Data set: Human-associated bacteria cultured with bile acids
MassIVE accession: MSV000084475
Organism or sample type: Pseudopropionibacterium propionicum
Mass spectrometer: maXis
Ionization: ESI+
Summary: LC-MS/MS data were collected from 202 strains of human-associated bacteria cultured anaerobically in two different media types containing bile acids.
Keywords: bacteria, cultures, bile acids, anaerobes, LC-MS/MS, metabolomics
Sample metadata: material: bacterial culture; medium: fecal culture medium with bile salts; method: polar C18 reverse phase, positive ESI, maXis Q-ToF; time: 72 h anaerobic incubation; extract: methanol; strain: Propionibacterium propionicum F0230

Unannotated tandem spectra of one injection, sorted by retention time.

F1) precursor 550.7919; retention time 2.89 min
(86.097 16), (120.083 11), (155.081 18), (213.091 8), (230.114 100)
(231.117 11), (238.169 9), (244.101 10), (252.135 13), (337.220 8)
(338.226 20), (365.220 10), (436.274 9), (507.256 9)

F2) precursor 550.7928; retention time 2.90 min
(133.060 13), (136.074 45), (147.075 12), (155.082 22), (183.151 24)
(217.135 16), (230.114 100), (231.121 14), (235.150 17), (236.145 12)
(245.128 17), (252.133 22), (337.222 29), (365.216 22)

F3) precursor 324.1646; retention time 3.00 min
(113.070 19), (130.062 18), (132.082 13), (146.058 13), (157.098 38)
(159.093 12), (170.059 26), (183.149 36), (185.121 11), (188.069 100)
(205.100 22), (228.189 10), (233.092 27), (279.145 11)

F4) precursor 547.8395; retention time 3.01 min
(86.097 100), (183.149 41), (217.130 22), (229.101 20), (231.170 91)
(240.156 19), (263.140 20), (313.691 22), (362.216 24), (376.218 44)
(376.717 54), (377.226 23), (419.261 29), (432.758 39)

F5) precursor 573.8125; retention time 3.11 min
(127.085 13), (171.150 21), (183.161 13), (211.144 14), (213.131 16)
(229.153 14), (246.116 13), (336.150 13), (390.733 20), (474.743 100)
(475.244 26), (475.745 44), (525.222 14), (529.706 16)

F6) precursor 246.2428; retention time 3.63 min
(84.962 3), (88.076 21), (106.085 13), (119.961 8), (120.082 4)
(136.936 4), (160.922 4), (172.955 5), (176.121 5), (199.078 4)
(203.219 4), (228.051 6), (229.238 8), (246.241 100)

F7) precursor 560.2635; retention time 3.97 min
(199.102 1), (242.009 1), (249.099 1), (314.162 1), (349.211 2)
(395.275 1), (472.998 1), (505.221 2), (506.222 2), (517.214 1)
(522.211 1), (526.249 1), (539.237 2), (560.263 100)

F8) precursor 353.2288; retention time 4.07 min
(84.079 10), (145.099 9), (166.990 11), (198.013 9), (202.138 8)
(222.890 9), (235.142 14), (251.058 11), (252.186 14), (270.120 10)
(277.145 10), (278.063 11), (300.332 12), (353.232 100)

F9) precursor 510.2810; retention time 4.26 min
(82.944 3), (86.096 3), (191.077 3), (261.011 3), (266.865 3)
(304.893 3), (319.121 3), (390.112 3), (456.224 3), (474.255 3)
(486.243 3), (489.262 3), (507.232 3), (510.282 100)

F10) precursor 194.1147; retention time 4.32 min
(84.960 6), (105.073 5), (107.049 37), (130.016 4), (135.043 100)
(148.901 6), (150.008 7), (152.062 8), (180.911 3), (183.010 4)
(188.920 4)

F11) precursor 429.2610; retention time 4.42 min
(86.097 10), (90.973 6), (102.056 6), (156.072 7), (211.150 9)
(249.062 6), (274.888 9), (318.926 9), (324.055 7), (333.004 7)
(335.232 9), (344.997 10), (355.008 11), (429.262 100)

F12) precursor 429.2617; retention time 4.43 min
(90.974 12), (133.101 13), (139.074 8), (204.931 9), (216.921 8)
(220.910 8), (237.127 12), (274.900 11), (281.001 9), (308.968 10)
(322.928 9), (388.144 10), (400.064 10), (429.257 100)

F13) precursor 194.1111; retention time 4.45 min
(80.059 7), (84.939 5), (98.062 4), (107.048 35), (109.093 5)
(132.962 6), (135.043 100), (136.048 14), (136.084 7), (180.035 5)

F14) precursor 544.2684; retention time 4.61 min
(215.137 11), (217.171 9), (235.128 9), (248.086 12), (267.097 9)
(272.829 12), (274.048 16), (286.090 10), (289.119 12), (406.133 9)
(459.946 10), (493.186 9), (524.236 11), (544.271 100)

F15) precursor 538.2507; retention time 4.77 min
(164.932 11), (230.953 11), (282.913 9), (378.911 8), (392.897 8)
(432.808 12), (451.205 8), (489.257 11), (502.226 25), (503.244 16)
(520.244 34), (521.240 13), (535.247 9), (538.253 100)

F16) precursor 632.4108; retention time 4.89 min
(245.152 3), (355.262 100), (356.266 28), (357.271 6), (373.273 19)
(374.280 7), (431.276 22), (432.281 6), (447.243 17), (448.243 5)
(465.253 27), (466.261 8), (483.260 7)

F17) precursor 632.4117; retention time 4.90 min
(245.156 4), (337.250 3), (355.263 100), (356.267 26), (357.273 5)
(373.275 16), (374.274 4), (431.277 21), (432.282 9), (447.238 14)
(448.255 3), (465.249 24), (466.261 5), (483.270 5)

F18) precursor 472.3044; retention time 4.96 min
(355.264 20), (356.265 9), (414.094 7), (419.220 7), (431.278 100)
(432.275 21), (433.280 11), (435.244 12), (438.258 8), (447.247 14)
(454.290 9), (465.252 14), (470.318 7), (472.299 58)

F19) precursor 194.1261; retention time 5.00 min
(98.066 8), (107.025 10), (107.049 31), (108.043 7), (116.012 7)
(122.092 7), (124.112 7), (133.028 8), (135.045 100), (136.050 14)
(149.937 8), (174.974 13), (176.117 10), (194.122 9)

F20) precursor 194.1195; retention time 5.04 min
(81.072 5), (95.048 6), (107.049 33), (109.957 4), (118.962 6)
(135.044 100), (136.052 5), (149.041 5), (165.024 7), (180.909 4)

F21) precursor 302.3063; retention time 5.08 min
(80.949 8), (82.982 7), (102.090 18), (106.091 6), (164.871 8)
(169.098 6), (176.912 8), (187.967 10), (206.044 6), (254.118 8)
(258.279 7), (284.126 6), (284.287 10), (302.308 100)

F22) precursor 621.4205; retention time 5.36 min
(278.896 7), (309.947 8), (336.943 7), (393.974 16), (411.983 7)
(413.975 20), (414.972 7), (415.981 19), (455.983 12), (470.947 7)
(477.997 21), (540.007 100), (558.018 13), (621.413 34)

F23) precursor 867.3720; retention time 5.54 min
(453.168 100), (454.171 28), (455.168 13), (456.171 3)

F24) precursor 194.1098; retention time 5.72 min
(84.959 5), (91.051 5), (93.057 6), (95.048 6), (97.002 7)
(97.985 6), (107.049 51), (120.045 6), (133.031 4), (134.924 5)
(135.043 100), (149.133 6), (167.034 6), (169.991 8)

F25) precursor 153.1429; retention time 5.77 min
(85.965 63), (98.010 100), (111.091 71), (118.919 75), (125.108 81)

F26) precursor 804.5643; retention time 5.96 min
(415.282 100), (416.285 19), (433.292 16)

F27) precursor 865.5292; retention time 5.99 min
(80.947 4), (415.282 6), (433.293 4), (437.268 16), (438.264 4)
(473.238 100), (474.240 18), (475.086 3), (475.239 31), (476.234 11)
(506.264 3), (513.733 3), (823.537 6)

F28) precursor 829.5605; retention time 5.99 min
(184.074 12), (415.284 7), (437.192 13), (437.265 100), (438.187 4)
(438.265 21), (439.209 3), (439.270 6), (455.277 4), (826.540 3)
(829.550 6)

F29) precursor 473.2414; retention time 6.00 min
(80.948 100), (90.977 11), (227.182 11), (251.049 32), (350.127 17)
(413.240 13), (415.281 63), (419.254 11), (431.244 37), (437.264 66)
(438.267 25), (449.258 41), (455.290 14), (473.241 25)

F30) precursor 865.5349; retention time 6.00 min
(80.947 19), (82.946 4), (207.999 3), (260.917 3), (437.264 14)
(473.241 100), (474.245 21), (475.238 15), (476.251 4), (808.615 3)
